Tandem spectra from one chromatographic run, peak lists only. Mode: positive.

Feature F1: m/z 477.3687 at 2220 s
191.175 54 | 193.236 57 | 359.393 56 | 417.348 68 | 419.415 97 | 420.364 252 | 421.305 720 | 431.516 80 | 459.496 999 | 460.346 210

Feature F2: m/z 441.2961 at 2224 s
269.191 170 | 287.158 127 | 301.165 162 | 315.159 999 | 329.176 134 | 353.389 89 | 381.208 151 | 385.370 108 | 423.386 713 | 424.397 392

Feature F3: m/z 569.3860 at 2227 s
429.360 308 | 446.370 317 | 471.454 239 | 509.442 229 | 511.544 258 | 513.380 778 | 546.304 218 | 551.381 999 | 552.330 286 | 560.366 230

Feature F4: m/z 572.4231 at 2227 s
100.112 999 | 361.192 367 | 417.256 184

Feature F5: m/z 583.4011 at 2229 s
449.523 92 | 484.720 63 | 521.471 158 | 522.424 997 | 523.384 240 | 537.558 86 | 547.739 109 | 564.560 187 | 565.546 999 | 566.582 84

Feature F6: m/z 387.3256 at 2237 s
173.065 110 | 201.059 999 | 202.148 51 | 219.068 81 | 329.156 38 | 369.286 290

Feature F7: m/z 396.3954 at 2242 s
235.212 52 | 249.212 39 | 310.858 41 | 334.359 37 | 336.651 47 | 350.434 119 | 351.357 45 | 354.303 41 | 368.448 180 | 378.404 999

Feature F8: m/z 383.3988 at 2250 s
95.084 78 | 99.044 128 | 284.332 241 | 285.334 999 | 307.979 91 | 327.080 111 | 342.916 78 | 365.368 91

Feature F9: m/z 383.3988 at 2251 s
239.189 70 | 271.320 84 | 284.306 215 | 323.284 152 | 337.404 99 | 338.355 115 | 341.367 115 | 349.404 82 | 365.384 999 | 366.349 261

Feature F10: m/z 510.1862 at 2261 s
237.079 999 | 238.080 345 | 239.076 731

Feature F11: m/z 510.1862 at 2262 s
237.079 135 | 238.085 65 | 239.135 130 | 461.145 999 | 491.556 40 | 492.504 96 | 493.437 65

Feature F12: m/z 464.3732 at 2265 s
115.902 456 | 180.032 604 | 228.127 596 | 311.144 588 | 382.308 999 | 392.771 772 | 404.252 951 | 407.275 556

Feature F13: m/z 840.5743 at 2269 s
461.304 78 | 633.764 105 | 641.783 221 | 655.714 391 | 755.360 82 | 781.680 163 | 782.678 181 | 806.658 324 | 822.640 999 | 823.766 91

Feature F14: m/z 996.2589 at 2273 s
340.086 160 | 622.172 999 | 640.153 453 | 856.633 42 | 978.618 42

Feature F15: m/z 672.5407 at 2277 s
363.312 47 | 475.444 414 | 500.527 55 | 501.453 74 | 560.477 999 | 612.595 206 | 613.565 65 | 655.592 35

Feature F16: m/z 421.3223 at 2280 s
85.094 206 | 127.053 665 | 128.113 440 | 275.055 307 | 276.117 571 | 277.250 674 | 291.202 137 | 295.280 266 | 376.316 547 | 403.446 999

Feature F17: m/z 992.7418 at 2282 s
277.154 519 | 291.238 511 | 355.385 581 | 503.479 403 | 613.537 415 | 631.647 999 | 641.522 765 | 645.723 413 | 649.555 544 | 975.942 503

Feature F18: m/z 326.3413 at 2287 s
175.082 114 | 251.106 999 | 266.280 172 | 267.199 122 | 284.344 82 | 290.269 128 | 291.219 85 | 298.371 116 | 308.279 723 | 309.296 356

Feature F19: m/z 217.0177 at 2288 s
129.166 98 | 130.060 84 | 155.041 999 | 157.192 477 | 158.013 155 | 173.055 894 | 175.086 81 | 176.205 64 | 199.205 585 | 200.204 47

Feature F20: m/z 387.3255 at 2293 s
173.110 65 | 201.054 999 | 202.027 44 | 219.110 91 | 329.318 31 | 369.443 257 | 370.394 69

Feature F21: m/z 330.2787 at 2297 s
148.031 410 | 204.144 227 | 225.279 197 | 245.113 399 | 252.084 217 | 253.101 904 | 254.089 261 | 255.238 300 | 312.268 763 | 313.306 999

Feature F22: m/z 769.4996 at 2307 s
311.192 87 | 333.314 35 | 339.229 68 | 361.423 37 | 431.186 999 | 433.272 80 | 457.219 156 | 459.284 991 | 710.614 72 | 751.673 118

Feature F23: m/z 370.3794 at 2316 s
95.085 33 | 116.968 94 | 195.036 869 | 268.949 62 | 300.326 61 | 310.997 61 | 314.315 36 | 329.007 66 | 352.357 999 | 353.044 35

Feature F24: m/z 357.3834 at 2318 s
112.005 702 | 127.023 799 | 254.264 809 | 276.260 880 | 312.319 999

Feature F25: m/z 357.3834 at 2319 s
245.186 94 | 250.170 65 | 270.310 86 | 283.118 100 | 312.373 999 | 321.120 66 | 327.375 59 | 339.336 304 | 340.351 106 | 357.388 868

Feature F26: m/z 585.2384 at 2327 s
211.138 366 | 299.359 39 | 340.080 252 | 419.405 49 | 500.385 123 | 525.443 88 | 549.424 42 | 566.822 155 | 567.618 428 | 568.367 999

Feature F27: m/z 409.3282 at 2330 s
123.087 75 | 137.114 72 | 151.154 143 | 165.147 73 | 335.333 75 | 351.400 127 | 365.384 60 | 373.381 124 | 391.469 999 | 392.390 116

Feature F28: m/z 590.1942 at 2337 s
335.402 73 | 447.458 67 | 529.850 112 | 537.528 71 | 544.739 85 | 555.557 69 | 571.516 137 | 572.595 333 | 573.439 999 | 574.182 92

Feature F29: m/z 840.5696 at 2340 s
155.894 193 | 184.073 999 | 207.998 821 | 258.739 189 | 286.986 221 | 510.204 215 | 590.053 167 | 633.590 266 | 655.901 174 | 772.945 218

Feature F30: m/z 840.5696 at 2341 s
437.350 147 | 463.252 279 | 485.331 460 | 641.636 150 | 655.708 792 | 753.602 147 | 781.676 137 | 782.708 220 | 806.535 533 | 822.658 999

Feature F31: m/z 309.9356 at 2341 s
95.085 717 | 97.101 810 | 109.100 728 | 111.116 454 | 123.117 739 | 198.185 999 | 212.200 647 | 226.216 807 | 240.230 733 | 254.246 703

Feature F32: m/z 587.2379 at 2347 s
211.102 136 | 212.219 55 | 213.086 49 | 340.071 43 | 342.072 122 | 568.506 62 | 570.099 999 | 570.739 33

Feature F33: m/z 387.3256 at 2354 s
173.010 128 | 201.079 999 | 202.135 42 | 219.082 86 | 331.137 51 | 369.326 67 | 387.321 478

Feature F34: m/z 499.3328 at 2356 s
387.208 147 | 443.271 999 | 499.334 149

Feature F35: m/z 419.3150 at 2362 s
85.051 160 | 127.041 588 | 141.097 41 | 148.981 161 | 261.138 77 | 275.129 999 | 289.269 58 | 293.175 253

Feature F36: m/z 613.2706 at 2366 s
335.253 152 | 356.187 288 | 357.205 232 | 528.109 331 | 550.753 167 | 553.511 228 | 557.449 155 | 594.631 275 | 595.571 999 | 596.476 309

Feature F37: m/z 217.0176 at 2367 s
111.039 218 | 116.962 41 | 129.071 88 | 147.154 48 | 155.078 301 | 157.071 106 | 173.027 422 | 189.174 118 | 199.137 999

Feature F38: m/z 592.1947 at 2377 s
505.601 179 | 507.695 248 | 531.440 437 | 536.388 344 | 547.497 231 | 560.884 198 | 573.876 523 | 574.758 999 | 575.677 747 | 584.197 308

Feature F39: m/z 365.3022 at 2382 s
95.085 50 | 97.101 23 | 104.129 24 | 109.101 60 | 116.085 22 | 123.117 58 | 185.041 22 | 347.300 34 | 347.327 43 | 365.304 999

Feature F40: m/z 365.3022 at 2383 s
109.117 999 | 137.173 614 | 163.105 448 | 165.175 725 | 177.083 461 | 207.215 783 | 225.281 424 | 277.250 529 | 305.370 810 | 348.387 741

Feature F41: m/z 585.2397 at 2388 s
211.134 207 | 339.987 175 | 566.796 128 | 568.099 999

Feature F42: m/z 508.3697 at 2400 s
314.342 999

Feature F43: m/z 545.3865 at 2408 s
270.074 92 | 447.406 145 | 459.857 203 | 460.768 120 | 461.668 99 | 469.480 87 | 485.470 340 | 486.504 133 | 500.099 249 | 527.373 999

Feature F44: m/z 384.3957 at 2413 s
103.075 61 | 109.098 30 | 272.294 40 | 323.330 999 | 338.347 36 | 366.374 140

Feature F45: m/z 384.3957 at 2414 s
103.020 59 | 298.956 62 | 311.310 59 | 323.373 999 | 337.160 73 | 338.369 123 | 349.243 60 | 356.340 61 | 366.378 488 | 367.282 255

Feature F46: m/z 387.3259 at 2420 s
149.023 34 | 173.051 81 | 201.088 999 | 202.162 50 | 217.158 74 | 219.101 93 | 243.131 113 | 369.297 148

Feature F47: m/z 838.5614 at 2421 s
184.024 63 | 437.335 337 | 509.352 999 | 620.564 52 | 653.712 497 | 670.434 62 | 779.616 192 | 804.729 122 | 820.642 815 | 821.523 95

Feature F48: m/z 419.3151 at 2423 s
71.032 38 | 85.047 114 | 127.041 379 | 148.938 183 | 275.067 999 | 293.169 132

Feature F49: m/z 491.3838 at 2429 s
177.220 82 | 237.179 55 | 337.195 62 | 403.402 116 | 417.414 131 | 431.516 185 | 433.511 414 | 473.473 999 | 474.443 178 | 483.155 167

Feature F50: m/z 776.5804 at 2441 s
184.010 999 | 577.600 68 | 591.648 120 | 610.474 65 | 614.547 31 | 742.696 47 | 758.606 520

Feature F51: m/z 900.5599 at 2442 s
640.666 474 | 715.638 999 | 779.802 420 | 813.632 698 | 815.685 592 | 842.689 861 | 856.688 441 | 864.610 419 | 882.495 744 | 883.734 367

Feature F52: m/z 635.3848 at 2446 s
457.331 327 | 513.396 106 | 523.347 58 | 579.421 999

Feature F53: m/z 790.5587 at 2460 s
435.218 102 | 463.230 105 | 605.591 999 | 649.621 72 | 772.603 42 | 773.520 36

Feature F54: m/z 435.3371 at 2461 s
85.042 302 | 127.085 301 | 141.034 211 | 142.011 327 | 276.164 211 | 277.097 272 | 290.121 271 | 323.037 279 | 377.291 289 | 417.393 999

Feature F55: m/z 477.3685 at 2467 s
193.047 68 | 239.137 74 | 357.116 66 | 415.414 76 | 417.386 102 | 419.447 160 | 421.473 70 | 432.366 126 | 459.421 999 | 460.537 399

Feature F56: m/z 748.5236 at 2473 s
184.016 308 | 293.290 47 | 359.358 197 | 364.247 999 | 385.251 592 | 390.259 975 | 607.555 715 | 689.438 46 | 705.648 72 | 730.536 413

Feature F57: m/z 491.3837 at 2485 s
151.187 62 | 403.299 85 | 407.384 56 | 419.503 60 | 431.386 209 | 434.484 61 | 435.418 101 | 473.567 999 | 474.508 213 | 483.079 134

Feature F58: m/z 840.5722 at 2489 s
183.973 120 | 463.336 105 | 485.273 127 | 509.254 98 | 641.564 110 | 655.628 376 | 753.579 97 | 782.508 155 | 806.583 296 | 822.671 999

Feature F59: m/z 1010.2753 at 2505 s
340.068 114 | 608.301 42 | 636.313 999 | 654.333 610 | 656.076 40 | 865.614 49 | 867.663 35 | 993.306 54

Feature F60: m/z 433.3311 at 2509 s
85.040 438 | 99.033 201 | 127.029 757 | 141.023 848 | 148.952 69 | 275.107 859 | 289.080 999 | 293.144 323 | 307.165 306 | 320.929 31

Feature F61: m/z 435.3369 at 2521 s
127.001 710 | 128.087 541 | 140.965 627 | 142.082 430 | 276.184 594 | 277.133 576 | 290.106 579 | 291.109 650 | 377.438 523 | 417.464 999

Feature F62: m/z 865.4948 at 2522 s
463.300 557 | 464.284 51 | 509.288 999 | 510.327 95 | 527.340 42 | 847.730 99

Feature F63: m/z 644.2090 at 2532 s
356.086 158 | 357.064 615 | 371.126 190 | 373.177 514 | 586.547 193 | 593.935 202 | 595.206 999 | 609.258 247 | 626.825 415 | 627.726 157

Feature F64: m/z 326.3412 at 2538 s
99.018 97 | 174.838 171 | 250.996 824 | 267.206 352 | 281.254 173 | 284.279 120 | 298.357 356 | 308.339 999 | 309.227 365 | 310.282 95

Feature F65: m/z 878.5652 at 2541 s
268.872 110 | 286.988 999 | 791.583 292 | 793.687 138 | 796.809 126 | 819.591 204 | 820.699 204 | 844.568 116 | 859.928 111 | 860.679 125

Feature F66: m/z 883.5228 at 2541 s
265.009 38 | 283.019 999 | 284.022 334 | 285.024 186 | 313.274 75 | 314.277 60 | 600.506 51 | 601.511 126 | 622.487 43 | 623.491 167

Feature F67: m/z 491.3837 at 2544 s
417.389 100 | 422.036 91 | 431.415 173 | 433.453 135 | 445.404 90 | 455.510 79 | 461.409 85 | 472.912 144 | 473.558 999 | 482.242 75

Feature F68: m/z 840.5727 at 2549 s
437.341 169 | 463.363 243 | 485.303 188 | 511.326 221 | 641.729 148 | 655.662 588 | 781.719 230 | 782.873 246 | 806.737 443 | 822.735 999

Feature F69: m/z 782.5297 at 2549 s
146.982 254 | 184.073 999 | 577.520 94 | 599.499 166 | 641.509 47 | 723.493 34

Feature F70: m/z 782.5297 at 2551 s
184.097 210 | 401.448 56 | 459.414 63 | 597.691 390 | 599.701 195 | 641.727 159 | 723.596 999 | 724.432 67 | 748.622 116 | 764.630 468

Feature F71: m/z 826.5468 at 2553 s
167.980 87 | 184.073 999 | 222.014 183 | 246.784 41 | 602.429 40 | 605.548 76 | 627.532 59 | 738.403 72 | 790.004 43 | 808.464 62

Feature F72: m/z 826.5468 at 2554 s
184.072 102 | 482.404 60 | 627.706 276 | 641.660 105 | 726.712 87 | 738.701 89 | 767.737 79 | 790.803 115 | 792.769 296 | 808.672 999

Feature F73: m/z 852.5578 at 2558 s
183.987 139 | 286.935 664 | 653.715 153 | 667.693 115 | 765.450 250 | 793.681 160 | 816.675 101 | 817.734 82 | 818.700 425 | 834.678 999

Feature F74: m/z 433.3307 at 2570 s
85.043 368 | 99.046 182 | 126.996 607 | 141.020 668 | 148.885 165 | 275.025 999 | 289.054 952 | 293.141 262 | 307.152 264 | 320.869 34

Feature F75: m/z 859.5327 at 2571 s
184.073 533 | 262.252 383 | 263.258 296 | 283.019 999 | 284.022 211 | 285.021 240 | 313.273 305 | 343.261 139 | 503.186 134 | 577.509 248

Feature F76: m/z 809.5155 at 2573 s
109.012 32 | 167.991 31 | 184.073 999 | 185.078 95 | 287.290 31 | 323.699 32 | 350.318 33 | 389.849 32 | 547.089 37 | 624.508 102

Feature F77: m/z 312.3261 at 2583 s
253.891 8 | 312.326 999

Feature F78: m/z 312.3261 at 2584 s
109.085 288 | 172.156 143 | 237.213 140 | 241.198 153 | 257.276 274 | 270.204 221 | 276.341 164 | 277.278 315 | 294.293 999 | 295.310 697

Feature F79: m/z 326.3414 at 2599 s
175.067 109 | 221.004 86 | 251.068 999 | 266.120 224 | 267.276 124 | 268.248 144 | 281.183 76 | 291.235 106 | 308.220 402 | 309.321 682

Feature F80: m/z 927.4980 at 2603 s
286.956 999 | 288.013 34 | 509.311 34 | 663.623 121 | 685.801 35 | 842.614 121 | 909.668 54

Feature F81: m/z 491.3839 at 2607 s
151.098 61 | 239.141 63 | 263.106 62 | 270.302 80 | 431.424 382 | 433.339 196 | 446.477 89 | 455.491 256 | 473.435 999 | 474.404 118

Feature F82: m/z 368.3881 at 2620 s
268.201 110 | 270.329 229 | 284.292 777 | 285.231 91 | 287.062 78 | 310.336 246 | 327.159 188 | 340.413 139 | 350.338 999 | 351.341 295

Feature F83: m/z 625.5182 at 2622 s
91.054 305 | 93.070 237 | 95.085 505 | 109.101 308 | 119.086 336 | 121.101 279 | 133.101 230 | 203.180 250 | 339.289 999 | 625.525 599

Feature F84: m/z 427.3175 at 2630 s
129.108 110 | 185.070 186 | 217.051 138 | 259.149 138 | 269.293 999 | 287.240 328 | 297.239 132 | 315.229 430 | 367.241 161 | 409.375 991

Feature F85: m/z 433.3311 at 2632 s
85.058 284 | 99.065 149 | 127.065 456 | 141.069 560 | 149.007 365 | 275.098 999 | 289.133 925 | 293.197 150 | 307.252 147 | 320.948 36

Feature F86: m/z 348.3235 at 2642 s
209.100 154 | 218.199 204 | 225.165 226 | 288.245 235 | 306.294 173 | 312.321 161 | 330.290 999 | 331.050 310 | 331.828 187 | 338.855 173

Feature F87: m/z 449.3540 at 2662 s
99.051 216 | 141.081 662 | 142.027 572 | 289.166 211 | 290.200 359 | 291.138 435 | 307.232 204 | 308.190 762 | 309.175 999 | 431.379 604

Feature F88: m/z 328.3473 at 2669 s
172.036 174 | 175.062 214 | 189.027 143 | 209.163 126 | 251.077 767 | 251.990 157 | 253.079 999 | 267.798 193 | 269.192 483 | 298.343 186

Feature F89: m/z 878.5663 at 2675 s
287.091 587 | 605.916 290 | 618.703 491 | 707.759 168 | 791.642 999 | 793.702 639 | 819.064 210 | 819.863 418 | 852.322 209 | 860.792 896

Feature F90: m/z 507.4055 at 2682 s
209.216 51 | 253.129 52 | 255.133 52 | 409.422 54 | 447.451 91 | 448.441 62 | 461.542 51 | 471.446 87 | 489.522 999 | 490.514 225

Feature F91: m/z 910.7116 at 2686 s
283.032 321 | 575.650 309 | 628.430 423 | 647.649 312 | 648.587 787 | 649.591 524 | 650.636 999 | 854.105 485 | 892.647 696 | 893.604 633

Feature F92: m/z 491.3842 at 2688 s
363.424 75 | 431.349 99 | 433.381 68 | 434.998 70 | 446.468 83 | 447.389 79 | 455.421 133 | 463.482 69 | 473.483 999 | 474.382 276

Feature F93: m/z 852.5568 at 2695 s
183.961 959 | 406.387 714 | 647.670 132 | 653.598 133 | 765.586 999 | 793.552 131 | 794.704 222 | 816.776 140 | 818.724 158 | 834.712 906

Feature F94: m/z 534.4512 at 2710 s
220.166 55 | 367.341 56 | 447.275 223 | 461.517 60 | 474.453 147 | 476.436 106 | 489.225 88 | 490.436 100 | 516.574 999 | 517.513 589

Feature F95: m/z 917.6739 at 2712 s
469.399 592 | 470.384 999 | 471.335 554

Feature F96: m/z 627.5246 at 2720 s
157.150 31 | 161.140 33 | 204.221 33 | 270.231 54 | 271.282 50 | 339.337 507 | 340.320 999 | 341.339 611 | 609.524 74 | 610.555 37

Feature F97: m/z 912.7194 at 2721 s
287.071 902 | 630.557 145 | 651.624 270 | 652.714 999 | 714.247 153 | 718.549 158 | 793.492 569 | 825.560 172 | 853.516 146 | 894.645 172

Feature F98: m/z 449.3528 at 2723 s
85.056 392 | 99.041 299 | 141.056 999 | 142.081 643 | 143.049 172 | 289.154 396 | 290.147 860 | 291.130 877 | 308.186 437 | 309.169 532

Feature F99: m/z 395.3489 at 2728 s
109.041 144 | 111.123 78 | 123.051 196 | 151.056 178 | 167.134 106 | 191.109 158 | 233.223 88 | 335.316 80 | 359.399 489 | 377.417 999

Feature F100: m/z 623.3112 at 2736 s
249.232 38 | 267.221 612 | 322.075 371 | 567.384 62 | 604.575 64 | 605.662 274 | 606.312 999

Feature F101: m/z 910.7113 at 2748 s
283.108 299 | 285.034 162 | 648.668 332 | 649.671 183 | 650.630 999 | 809.509 149 | 826.486 204 | 853.285 96 | 893.880 121 | 902.286 136

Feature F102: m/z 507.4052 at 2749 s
137.133 38 | 325.404 47 | 447.439 62 | 448.430 49 | 461.486 92 | 471.574 71 | 477.453 45 | 489.509 999 | 490.467 86 | 491.568 41

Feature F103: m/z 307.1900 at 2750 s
71.045 63 | 85.090 192 | 141.086 195 | 148.982 999 | 166.950 304 | 289.223 221

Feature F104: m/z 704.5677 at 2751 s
184.073 999 | 185.077 310 | 186.078 235 | 187.081 32

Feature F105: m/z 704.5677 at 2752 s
184.012 999 | 185.016 395 | 186.001 347 | 187.020 47 | 686.637 220

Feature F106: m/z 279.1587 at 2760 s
149.073 194 | 167.104 155 | 191.167 41 | 205.039 999 | 237.167 36 | 243.256 54 | 261.319 282

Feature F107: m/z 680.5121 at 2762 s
184.073 999 | 185.077 284 | 186.078 130

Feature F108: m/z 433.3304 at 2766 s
127.065 480 | 141.007 726 | 149.010 640 | 275.121 901 | 289.120 999 | 293.113 179 | 307.174 200 | 320.983 243 | 323.015 200 | 415.484 374

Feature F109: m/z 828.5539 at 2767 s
183.992 999 | 622.542 119 | 629.748 35 | 687.694 68 | 741.579 154 | 769.753 42 | 785.637 32 | 792.781 40 | 794.866 57 | 810.747 291

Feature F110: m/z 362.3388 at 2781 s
90.952 45 | 139.899 54 | 142.024 52 | 264.268 173 | 362.339 999

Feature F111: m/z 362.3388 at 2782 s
122.972 376 | 260.284 266 | 303.163 288 | 307.217 999 | 316.186 361 | 319.185 304 | 334.360 359 | 344.219 583 | 345.132 842 | 346.276 293

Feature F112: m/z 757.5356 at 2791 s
339.354 999 | 339.998 88 | 419.302 154 | 503.101 176 | 579.125 75 | 603.647 81 | 617.617 129 | 683.645 101 | 698.564 103 | 739.679 639

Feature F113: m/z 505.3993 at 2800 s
150.120 119 | 309.352 321 | 379.355 161 | 393.368 183 | 407.346 197 | 445.434 483 | 447.521 286 | 460.677 224 | 487.546 999 | 497.077 295

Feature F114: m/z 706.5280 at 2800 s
184.073 999 | 185.077 220 | 186.078 104

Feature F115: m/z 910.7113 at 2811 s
283.062 351 | 284.261 68 | 586.900 59 | 628.612 66 | 629.552 146 | 649.667 152 | 650.621 999 | 651.575 145 | 749.627 60 | 892.691 146

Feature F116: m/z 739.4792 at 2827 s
184.076 999 | 265.198 670 | 303.326 542 | 344.275 337 | 375.321 516 | 376.276 445 | 475.334 290 | 603.593 673 | 680.495 423 | 721.545 510

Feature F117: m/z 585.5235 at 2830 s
203.145 269 | 225.232 120 | 269.214 999 | 287.244 236 | 353.347 159 | 527.611 123 | 529.390 506 | 566.735 145 | 567.568 579 | 568.459 197

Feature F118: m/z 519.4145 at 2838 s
264.251 185 | 265.290 193 | 419.412 109 | 459.393 63 | 461.452 130 | 463.297 417 | 483.546 60 | 501.508 999 | 502.523 67 | 519.410 368

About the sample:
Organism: Homo sapiens
MS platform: LTQ Orbitrap Velos
Study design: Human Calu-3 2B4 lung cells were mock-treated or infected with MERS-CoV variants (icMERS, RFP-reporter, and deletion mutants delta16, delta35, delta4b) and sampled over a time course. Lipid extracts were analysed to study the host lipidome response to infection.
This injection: method: lipidomics, positive mode; time: 0 hours; treatment: MERS-CoV delta16 mutant infection; material: Calu-3 2B4 cells
Project: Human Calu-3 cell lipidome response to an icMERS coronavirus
